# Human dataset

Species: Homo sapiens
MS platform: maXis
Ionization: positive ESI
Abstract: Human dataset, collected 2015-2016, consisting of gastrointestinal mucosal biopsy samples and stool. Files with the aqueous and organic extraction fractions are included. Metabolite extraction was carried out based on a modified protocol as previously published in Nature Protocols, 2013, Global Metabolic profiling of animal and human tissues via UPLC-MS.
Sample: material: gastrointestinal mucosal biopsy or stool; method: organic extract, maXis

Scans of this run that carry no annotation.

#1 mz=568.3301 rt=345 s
184.0698 : 100 | 104.1048 : 22 | 568.3299 : 17 | 185.0727 : 7 | 124.9980 : 7 | 550.3176 : 4 | 258.1066 : 4 | 166.0600 : 2 | 551.3228 : 2

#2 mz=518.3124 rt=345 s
184.0696 : 100 | 146.9784 : 40 | 313.2669 : 36 | 459.2385 : 26 | 104.1048 : 19 | 314.2697 : 13 | 124.9972 : 10 | 518.3116 : 9 | 460.2426 : 8 | 502.3163 : 7 | 185.0719 : 7 | 337.2668 : 4 | 258.1044 : 4 | 240.0925 : 4 | 257.2411 : 3 | 166.0586 : 3 | 148.9818 : 3 | 109.1003 : 2 | 181.0230 : 2

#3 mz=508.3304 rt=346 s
184.0697 : 100 | 104.1050 : 16 | 508.3312 : 14 | 337.2657 : 14 | 185.0733 : 8 | 124.9975 : 6 | 325.2653 : 5 | 95.0855 : 3 | 490.3234 : 3 | 258.1043 : 3 | 98.9809 : 2 | 173.0188 : 2 | 155.0067 : 2 | 135.1123 : 2

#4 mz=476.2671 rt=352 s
433.2249 : 100 | 313.2681 : 49 | 434.2294 : 25 | 194.9997 : 21 | 314.2697 : 16 | 415.2151 : 14 | 120.9635 : 10 | 353.2606 : 9 | 449.1919 : 9 | 476.2651 : 7 | 416.2210 : 6 | 176.9891 : 6 | 210.9649 : 6 | 136.9277 : 5 | 467.1970 : 5 | 145.9949 : 5 | 192.9548 : 5 | 290.9314 : 4 | 154.9355 : 4 | 109.1010 : 4 | 228.9774 : 4 | 308.9382 : 4 | 315.2724 : 3 | 435.2311 : 3 | 337.2719 : 3 | 457.2023 : 3 | 339.2820 : 3 | 354.2694 : 3

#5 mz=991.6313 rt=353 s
496.3216 : 100 | 497.3224 : 47 | 184.0659 : 35 | 104.1029 : 20 | 991.6311 : 19 | 478.3078 : 9 | 498.3243 : 8 | 479.3121 : 2

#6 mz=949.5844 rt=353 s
496.3193 : 100 | 497.3212 : 23 | 184.0651 : 21 | 104.1026 : 9 | 478.3078 : 4 | 498.3231 : 4

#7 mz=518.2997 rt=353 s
459.2289 : 100 | 104.1025 : 27 | 313.2598 : 20 | 460.2309 : 20 | 146.9751 : 19 | 518.2986 : 12 | 184.0642 : 5 | 314.2620 : 4 | 461.2331 : 4 | 415.2024 : 3 | 478.3081 : 3 | 105.1044 : 2

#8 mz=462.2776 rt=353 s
290.2694 : 100 | 308.2807 : 50 | 308.3165 : 45 | 462.2735 : 24 | 309.2818 : 21 | 444.2699 : 20 | 155.0034 : 18 | 291.2732 : 16 | 95.0803 : 13 | 188.0268 : 13 | 136.1195 : 11 | 109.0935 : 11 | 107.0829 : 10 | 125.1288 : 10 | 348.3187 : 10 | 293.3168 : 9 | 330.3095 : 9 | 344.2905 : 9 | 388.2382 : 9 | 137.1278 : 9 | 175.0084 : 9 | 141.0921 : 9 | 220.1967 : 9 | 292.2867 : 9 | 179.1558 : 9 | 247.2272 : 9 | 180.1643 : 9 | 161.1245 : 8

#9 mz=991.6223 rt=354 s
496.3163 : 100 | 497.3175 : 94 | 184.0639 : 61 | 104.1021 : 41 | 991.6175 : 38 | 478.3026 : 34 | 498.3173 : 21 | 497.0485 : 12 | 479.3052 : 7 | 599.4050 : 6 | 510.3262 : 6 | 185.0661 : 6 | 258.0949 : 4 | 105.1043 : 4 | 313.2547 : 3 | 600.4078 : 2

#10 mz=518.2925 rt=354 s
459.2225 : 100 | 104.1013 : 26 | 313.2555 : 21 | 460.2249 : 20 | 146.9730 : 19 | 518.2921 : 12 | 314.2585 : 5 | 184.0622 : 4 | 461.2263 : 3 | 162.9373 : 2 | 415.1986 : 2 | 478.3023 : 2

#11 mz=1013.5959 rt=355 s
518.2926 : 100 | 104.1013 : 47 | 459.2216 : 35 | 519.2953 : 25 | 1013.5964 : 12 | 496.3116 : 7 | 460.2253 : 7 | 515.2823 : 7 | 510.3258 : 6 | 520.3011 : 5 | 1011.0901 : 4 | 762.9361 : 3 | 105.1039 : 3 | 1011.5965 : 3 | 763.4380 : 3 | 1010.5894 : 3 | 184.0619 : 3 | 763.9430 : 2 | 515.7878 : 2 | 478.3014 : 2 | 516.2830 : 2

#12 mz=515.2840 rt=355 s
459.2220 : 100 | 104.1011 : 36 | 313.2551 : 24 | 146.9733 : 16 | 478.3010 : 10 | 460.2250 : 9 | 184.0624 : 4 | 314.2580 : 3 | 162.9376 : 3 | 415.1994 : 3 | 479.3034 : 2 | 515.2845 : 2 | 449.1721 : 2 | 478.2336 : 2 | 180.9461 : 2

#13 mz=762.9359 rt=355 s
104.1010 : 100 | 184.0626 : 48 | 515.2839 : 36 | 515.7866 : 25 | 459.2203 : 22 | 478.3003 : 21 | 518.2919 : 16 | 762.9344 : 14 | 485.7451 : 14 | 313.2534 : 10 | 496.3076 : 10 | 486.2490 : 7 | 359.1597 : 7 | 516.2846 : 7 | 105.1039 : 5 | 519.2945 : 5 | 240.0872 : 5 | 534.2596 : 5 | 535.2668 : 4 | 497.3220 : 3 | 658.2475 : 3 | 517.2969 : 3 | 449.1745 : 3 | 420.2342 : 3 | 460.2255 : 3 | 478.2369 : 3 | 479.3105 : 3 | 510.3282 : 2

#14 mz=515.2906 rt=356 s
459.2283 : 100 | 104.1024 : 46 | 313.2590 : 27 | 146.9749 : 21 | 460.2312 : 9 | 478.3068 : 7 | 184.0655 : 6 | 162.9388 : 6 | 415.2035 : 4 | 314.2624 : 3 | 240.0871 : 3 | 479.3112 : 2 | 515.2900 : 2 | 478.2383 : 2 | 449.1773 : 2 | 180.9494 : 2

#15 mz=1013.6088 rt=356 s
518.2988 : 100 | 104.1026 : 48 | 459.2277 : 34 | 519.3017 : 27 | 1013.6105 : 11 | 460.2290 : 9 | 496.3165 : 8 | 520.3080 : 7 | 510.3315 : 5 | 515.2905 : 5 | 105.1060 : 4 | 184.0648 : 4 | 1011.1100 : 3 | 762.9457 : 3 | 763.4462 : 3 | 198.0800 : 3 | 497.3216 : 2 | 515.7913 : 2 | 511.3349 : 2 | 516.3005 : 2

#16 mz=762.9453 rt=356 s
104.1022 : 100 | 184.0647 : 89 | 459.2259 : 36 | 515.2920 : 27 | 518.2979 : 27 | 478.3100 : 21 | 485.7537 : 17 | 515.7924 : 14 | 185.0667 : 13 | 519.3041 : 10 | 516.2955 : 8 | 496.3170 : 8 | 762.9404 : 7 | 510.3308 : 5 | 313.2603 : 5 | 460.2311 : 5 | 534.2650 : 4 | 479.3088 : 4 | 240.0889 : 4 | 105.1064 : 4 | 760.5539 : 4 | 486.2582 : 4 | 658.2471 : 3 | 314.2586 : 3 | 497.3186 : 3 | 614.2225 : 3 | 477.7617 : 3 | 166.0569 : 3

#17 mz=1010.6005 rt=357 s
518.2979 : 100 | 104.1023 : 47 | 459.2271 : 44 | 519.3021 : 20 | 496.3173 : 16 | 460.2314 : 6 | 184.0637 : 6 | 497.3167 : 5 | 515.2889 : 5 | 515.7950 : 4 | 510.3324 : 4 | 339.2744 : 3 | 478.3063 : 3 | 763.4437 : 3 | 105.1077 : 3 | 518.4080 : 3 | 762.9432 : 3 | 1010.5992 : 2 | 516.2939 : 2 | 520.3138 : 2

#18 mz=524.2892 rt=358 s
339.2830 : 100 | 340.2863 : 30 | 155.0069 : 22 | 184.0692 : 15 | 352.2778 : 13 | 173.0183 : 10 | 98.9824 : 9 | 265.2466 : 8 | 106.0500 : 4 | 149.1293 : 4 | 341.2917 : 4 | 121.0979 : 3 | 135.1131 : 3 | 353.2766 : 3 | 109.0998 : 3 | 247.2367 : 3 | 123.1155 : 2 | 95.0834 : 2

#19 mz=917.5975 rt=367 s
480.3079 : 100 | 339.2885 : 95 | 438.2969 : 58 | 462.2964 : 27 | 481.3108 : 20 | 340.2915 : 19 | 266.2831 : 12 | 439.3000 : 12 | 420.2842 : 8 | 284.2928 : 7 | 463.2994 : 6 | 419.2544 : 6 | 308.2933 : 6 | 216.0618 : 5 | 155.0101 : 5 | 482.3132 : 3 | 267.2848 : 3 | 341.2943 : 3 | 440.2997 : 2 | 482.3561 : 2 | 198.0518 : 2 | 142.0260 : 2 | 265.2510 : 2

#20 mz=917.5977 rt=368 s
339.2890 : 100 | 480.3078 : 82 | 438.2968 : 53 | 462.2963 : 21 | 340.2916 : 20 | 481.3103 : 17 | 266.2834 : 17 | 439.2992 : 12 | 284.2933 : 9 | 420.2841 : 8 | 419.2539 : 7 | 216.0616 : 6 | 308.2938 : 5 | 463.2986 : 5 | 155.0101 : 5 | 482.3122 : 3 | 341.2931 : 3 | 198.0511 : 3 | 364.2590 : 2 | 265.2515 : 2 | 267.2863 : 2

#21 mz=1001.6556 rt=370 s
522.3547 : 100 | 523.3574 : 23 | 480.3432 : 21 | 184.0728 : 18 | 104.1069 : 10 | 481.3466 : 6 | 524.3588 : 4 | 504.3433 : 4 | 482.3540 : 2

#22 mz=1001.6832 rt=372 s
522.3546 : 100 | 480.3440 : 54 | 523.3571 : 25 | 184.0725 : 23 | 104.1067 : 18 | 481.3472 : 14 | 1001.6920 : 9 | 504.3429 : 7 | 524.3606 : 6 | 482.3519 : 3

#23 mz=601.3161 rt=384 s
341.2941 : 100 | 342.2970 : 21 | 155.0053 : 14 | 98.9810 : 5 | 261.0283 : 4 | 173.0147 : 4 | 335.0628 : 3 | 267.2593 : 3 | 343.3004 : 2 | 109.0973 : 2

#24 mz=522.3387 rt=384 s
184.0674 : 100 | 341.2936 : 42 | 522.3370 : 19 | 104.1040 : 18 | 185.0703 : 8 | 124.9960 : 6 | 339.2788 : 6 | 258.0980 : 4 | 504.3340 : 4 | 285.2693 : 3 | 155.0048 : 3 | 267.2599 : 3 | 105.1065 : 3 | 163.0091 : 2 | 166.0637 : 2

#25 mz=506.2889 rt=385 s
184.0595 : 100 | 365.2799 : 91 | 104.0996 : 82 | 366.2827 : 36 | 124.9909 : 34 | 334.2859 : 28 | 240.0816 : 22 | 181.0134 : 20 | 291.2464 : 12 | 98.9762 : 11 | 166.0504 : 10 | 154.9985 : 9 | 335.2854 : 9 | 109.0947 : 9 | 339.2693 : 7 | 135.1061 : 7 | 123.1063 : 7 | 191.1664 : 7 | 347.2734 : 6 | 173.0072 : 5 | 336.2942 : 5 | 348.2711 : 5 | 185.0622 : 5 | 125.9949 : 5 | 367.2814 : 5 | 107.0773 : 5 | 95.0799 : 4 | 111.0732 : 4

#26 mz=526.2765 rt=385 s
341.2799 : 100 | 342.2831 : 27 | 184.0594 : 12 | 285.2579 : 7 | 173.0072 : 7 | 354.2727 : 6 | 343.2847 : 5 | 185.0596 : 5 | 109.0929 : 5 | 267.2476 : 4 | 485.2263 : 4 | 123.1062 : 4 | 339.2621 : 4 | 393.1533 : 3 | 95.0770 : 3 | 385.2552 : 2 | 135.1080 : 2 | 137.1246 : 2 | 469.2374 : 2 | 104.1012 : 2 | 155.0004 : 2 | 471.2648 : 2 | 268.2534 : 2 | 98.9780 : 2

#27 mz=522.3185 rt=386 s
184.0602 : 100 | 341.2800 : 18 | 104.0992 : 15 | 522.3187 : 13 | 339.2660 : 6 | 185.0639 : 6 | 124.9908 : 5 | 166.0487 : 4 | 105.1026 : 3 | 258.0891 : 3 | 504.3068 : 2 | 98.9769 : 2 | 217.0824 : 2 | 340.2661 : 2 | 505.3091 : 2 | 199.0181 : 2 | 150.1248 : 2 | 109.0912 : 2

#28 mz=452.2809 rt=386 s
280.2791 : 100 | 298.2880 : 29 | 281.2831 : 23 | 452.2795 : 15 | 154.9987 : 12 | 299.2913 : 8 | 434.2729 : 8 | 378.2487 : 7 | 98.9756 : 4 | 313.2503 : 4 | 379.2497 : 3 | 198.0405 : 3

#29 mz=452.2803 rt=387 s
280.2789 : 100 | 281.2810 : 23 | 298.2881 : 22 | 452.2802 : 9 | 378.2473 : 8 | 154.9982 : 7 | 434.2715 : 7 | 299.2901 : 6 | 282.2853 : 4

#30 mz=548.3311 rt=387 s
184.0596 : 100 | 548.3303 : 21 | 104.0994 : 16 | 185.0628 : 5 | 530.3201 : 5 | 124.9907 : 5 | 258.0908 : 3 | 166.0504 : 2

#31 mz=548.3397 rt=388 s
184.0625 : 100 | 104.1010 : 17 | 548.3389 : 16 | 185.0653 : 6 | 124.9923 : 5 | 530.3292 : 3 | 258.0945 : 2 | 365.2826 : 2

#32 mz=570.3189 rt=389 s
511.2485 : 100 | 104.1013 : 42 | 512.2504 : 30 | 146.9732 : 23 | 184.0616 : 19 | 365.2814 : 19 | 570.3186 : 18 | 227.1869 : 10 | 513.2536 : 5 | 387.2690 : 4 | 366.2824 : 4 | 240.0905 : 4 | 374.1189 : 3 | 548.3279 : 3 | 149.1248 : 3 | 467.2289 : 3 | 511.4117 : 3 | 210.9540 : 3 | 101.0313 : 2 | 124.9925 : 2 | 166.0500 : 2 | 123.1122 : 2 | 218.1863 : 2 | 301.8948 : 2 | 146.0988 : 2 | 212.0409 : 2 | 164.9824 : 2 | 333.1826 : 2

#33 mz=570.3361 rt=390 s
227.1931 : 100 | 184.0692 : 56 | 511.2654 : 40 | 465.2198 : 29 | 570.3358 : 28 | 104.1050 : 27 | 512.2686 : 20 | 483.2336 : 17 | 228.2012 : 15 | 317.2033 : 13 | 397.1742 : 13 | 365.2943 : 12 | 554.3867 : 12 | 539.9868 : 11 | 512.6147 : 11 | 155.0714 : 11 | 507.8643 : 11 | 510.3535 : 11 | 189.1270 : 11 | 93.0682 : 11 | 253.0974 : 10 | 343.2159 : 10 | 235.1646 : 10 | 149.1317 : 10 | 227.1442 : 10 | 387.3324 : 10 | 140.0634 : 10 | 146.9776 : 10

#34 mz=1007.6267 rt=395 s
341.3038 : 100 | 342.3073 : 24 | 482.3224 : 18 | 483.3270 : 4 | 343.3079 : 4 | 310.3084 : 2 | 526.3108 : 2

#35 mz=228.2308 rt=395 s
228.2307 : 100 | 109.1000 : 11 | 159.1138 : 11 | 157.1018 : 10 | 167.0586 : 10 | 92.8598 : 10 | 161.1311 : 9 | 189.1236 : 8 | 148.0860 : 7 | 153.9930 : 7 | 116.0698 : 7 | 186.2193 : 7 | 102.0385 : 7 | 144.1435 : 7 | 183.0607 : 7 | 149.0652 : 7 | 159.0662 : 7 | 151.0888 : 7 | 97.9835 : 6 | 187.2258 : 6 | 92.1085 : 6 | 164.9075 : 6 | 114.0922 : 6 | 135.0095 : 6 | 181.1026 : 6 | 177.0224 : 6 | 118.9225 : 5 | 184.2081 : 5

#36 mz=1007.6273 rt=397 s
341.3042 : 100 | 482.3228 : 25 | 184.0732 : 24 | 342.3048 : 19 | 546.3455 : 12 | 525.3746 : 10 | 524.3741 : 9 | 339.2884 : 8 | 104.1090 : 7 | 483.3233 : 7 | 340.2886 : 6 | 787.5823 : 5 | 526.3043 : 5 | 465.3246 : 5 | 548.3114 : 5 | 148.1444 : 5 | 343.3051 : 4 | 530.6095 : 4 | 571.3067 : 4 | 198.0534 : 4 | 464.3406 : 4 | 618.2234 : 4 | 492.2005 : 4 | 470.5399 : 4 | 538.2006 : 4 | 178.0049 : 4 | 355.3161 : 4 | 211.1016 : 4

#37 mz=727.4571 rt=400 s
727.4579 : 100 | 184.0722 : 5 | 339.2870 : 5 | 121.0665 : 3 | 340.2929 : 2 | 135.0973 : 2 | 506.3510 : 2 | 725.4351 : 2 | 612.8383 : 1 | 641.3473 : 1 | 244.1248 : 1 | 337.3360 : 1 | 564.0276 : 1 | 96.0764 : 1 | 392.2890 : 1 | 414.4096 : 1 | 420.4527 : 1 | 349.1087 : 1 | 147.0831 : 1 | 248.2142 : 1 | 97.1079 : 1 | 124.9961 : 1 | 267.2746 : 1 | 165.0836 : 1 | 387.0764 : 1 | 407.1780 : 1 | 529.8223 : 1 | 193.1938 : 1

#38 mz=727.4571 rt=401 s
727.4573 : 100 | 184.0698 : 4 | 292.2369 : 2 | 339.2882 : 2 | 341.3030 : 2 | 337.2739 : 1 | 641.3405 : 1 | 291.2364 : 1 | 707.4706 : 1 | 433.1580 : 1 | 64.0026 : 1 | 365.2084 : 1 | 485.7830 : 1 | 159.8141 : 1 | 177.1573 : 1 | 313.2259 : 1 | 456.1594 : 1 | 175.0996 : 1 | 724.7581 : 1 | 125.1339 : 1 | 149.1331 : 1 | 246.1788 : 1 | 273.2184 : 1 | 307.3044 : 1 | 218.1134 : 1 | 319.2042 : 1 | 435.1878 : 1 | 310.3123 : 1

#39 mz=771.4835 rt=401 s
771.4843 : 100 | 184.0709 : 15 | 341.3047 : 5 | 627.5275 : 4 | 247.2068 : 2 | 768.5344 : 2 | 185.0749 : 2 | 629.5453 : 2 | 342.2954 : 2 | 447.2791 : 2 | 511.3600 : 2 | 267.2651 : 1 | 253.2746 : 1 | 538.8975 : 1 | 107.0871 : 1 | 132.0739 : 1 | 180.1809 : 1 | 373.9785 : 1 | 461.2634 : 1 | 631.5465 : 1 | 375.2494 : 1 | 410.1917 : 1 | 483.3239 : 1 | 710.9592 : 1 | 243.1364 : 1 | 141.0672 : 1 | 230.0321 : 1 | 363.2854 : 1

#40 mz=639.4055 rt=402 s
639.4055 : 100 | 184.0715 : 10 | 453.3692 : 2 | 328.1866 : 2 | 243.1146 : 2 | 287.1465 : 2 | 554.3095 : 2 | 200.0962 : 2 | 171.0646 : 2 | 553.3023 : 1 | 468.2015 : 1 | 292.2359 : 1 | 124.0201 : 1 | 455.3426 : 1 | 185.0751 : 1 | 439.2982 : 1 | 367.2969 : 1 | 318.2354 : 1 | 391.1978 : 1 | 576.0344 : 1 | 104.1049 : 1 | 125.0024 : 1 | 133.0649 : 1 | 473.1608 : 1 | 477.2193 : 1 | 228.1320 : 1 | 364.1569 : 1 | 493.8865 : 1

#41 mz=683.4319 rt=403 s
683.4317 : 100 | 184.0706 : 3 | 419.2236 : 1 | 177.1115 : 1 | 441.6807 : 1 | 597.3264 : 1 | 224.1226 : 1 | 123.0812 : 1 | 342.3098 : 1 | 357.1495 : 1 | 227.1232 : 1 | 242.1227 : 1 | 249.2186 : 1 | 267.1675 : 1 | 681.2662 : 1 | 279.8228 : 1 | 670.3536 : 1 | 189.1456 : 1 | 248.2131 : 1 | 143.0788 : 1 | 281.9749 : 1 | 135.0928 : 1 | 260.1252 : 1 | 122.0711 : 1 | 680.2911 : 1 | 193.0972 : 1 | 200.1076 : 1 | 323.2695 : 1

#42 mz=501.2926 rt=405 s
461.2592 : 100 | 341.3016 : 46 | 477.2234 : 24 | 195.0010 : 17 | 443.2473 : 13 | 459.2131 : 13 | 308.9399 : 12 | 290.9301 : 11 | 462.2627 : 10 | 120.9635 : 9 | 495.2343 : 9 | 136.9293 : 8 | 381.2948 : 8 | 478.2279 : 8 | 210.9670 : 7 | 228.9755 : 7 | 342.3043 : 6 | 364.9672 : 6 | 192.9552 : 5 | 326.9510 : 5 | 154.9402 : 5 | 145.9931 : 5 | 439.2073 : 4 | 164.0080 : 4 | 234.9037 : 4 | 460.2159 : 4 | 346.9592 : 3 | 421.1980 : 3

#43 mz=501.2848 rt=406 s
461.2519 : 100 | 341.2974 : 49 | 443.2420 : 19 | 477.2166 : 18 | 308.9366 : 15 | 194.9978 : 14 | 136.9278 : 10 | 290.9275 : 8 | 326.9464 : 8 | 120.9631 : 8 | 192.9512 : 8 | 210.9614 : 7 | 478.2201 : 7 | 462.2567 : 7 | 495.2290 : 6 | 364.9630 : 6 | 459.2080 : 6 | 228.9726 : 6 | 342.2982 : 5 | 154.9384 : 4 | 234.9034 : 4 | 176.9859 : 4 | 381.2904 : 4 | 439.1974 : 3 | 179.9667 : 3 | 346.9496 : 3 | 421.1884 : 3 | 460.2140 : 2

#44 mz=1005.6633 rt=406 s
524.3593 : 100 | 525.3619 : 23 | 184.0685 : 18 | 104.1042 : 7 | 526.3630 : 4 | 506.3471 : 4

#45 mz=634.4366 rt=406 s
184.0677 : 100 | 247.1987 : 74 | 291.2246 : 69 | 133.0829 : 67 | 177.1065 : 53 | 165.0865 : 44 | 121.0615 : 39 | 292.2269 : 30 | 617.4105 : 28 | 209.1128 : 27 | 335.2449 : 27 | 175.0904 : 21 | 634.4344 : 21 | 134.0849 : 14 | 147.0765 : 14 | 491.2737 : 14 | 193.1159 : 13 | 221.1323 : 11 | 253.1348 : 11 | 492.2798 : 11 | 336.2452 : 10 | 248.2000 : 10 | 271.1565 : 10 | 289.2462 : 10 | 235.1277 : 10 | 245.1846 : 9 | 255.1497 : 9 | 167.1014 : 9

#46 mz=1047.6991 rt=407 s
524.3551 : 100 | 525.3565 : 34 | 184.0671 : 25 | 1047.7002 : 21 | 104.1035 : 14 | 506.3423 : 6 | 526.3578 : 5

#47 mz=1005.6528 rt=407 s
524.3542 : 100 | 525.3564 : 24 | 184.0667 : 17 | 104.1034 : 9 | 526.3582 : 4 | 506.3417 : 4

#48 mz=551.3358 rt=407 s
551.3358 : 100 | 184.0661 : 17 | 367.3061 : 8 | 506.3417 : 7 | 104.1033 : 5 | 524.3503 : 5 | 489.2685 : 5 | 465.2307 : 3 | 368.3089 : 3 | 155.0049 : 3 | 282.0014 : 2 | 507.3466 : 2 | 380.3010 : 2 | 488.2654 : 2 | 490.2651 : 2 | 146.9747 : 2 | 524.2467 : 2 | 254.9446 : 2 | 283.9957 : 2 | 342.2979 : 2 | 525.3526 : 2 | 343.2959 : 2 | 521.2562 : 2 | 548.3401 : 1 | 226.0828 : 1 | 526.2431 : 1 | 240.0878 : 1 | 186.0797 : 1

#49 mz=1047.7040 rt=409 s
524.3568 : 100 | 525.3582 : 83 | 184.0680 : 47 | 1047.7015 : 34 | 104.1042 : 32 | 506.3436 : 18 | 526.3593 : 14 | 525.1078 : 5 | 507.3461 : 4 | 627.4481 : 4 | 538.3674 : 4 | 185.0698 : 4 | 258.1004 : 2

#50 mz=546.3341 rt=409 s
487.2634 : 100 | 104.1035 : 25 | 488.2658 : 21 | 341.2921 : 18 | 146.9763 : 17 | 546.3334 : 14 | 342.2955 : 4 | 489.2675 : 4 | 105.1070 : 2

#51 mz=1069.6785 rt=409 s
546.3337 : 100 | 104.1035 : 45 | 487.2625 : 31 | 547.3370 : 31 | 1069.6757 : 15 | 488.2646 : 11 | 524.3525 : 6 | 548.3396 : 5 | 543.3239 : 5 | 538.3643 : 5 | 805.4985 : 4 | 805.0015 : 4 | 1067.1749 : 3 | 184.0671 : 3 | 1066.6760 : 3 | 543.8271 : 3 | 105.1083 : 3 | 982.5420 : 3 | 146.9760 : 2 | 506.3436 : 2
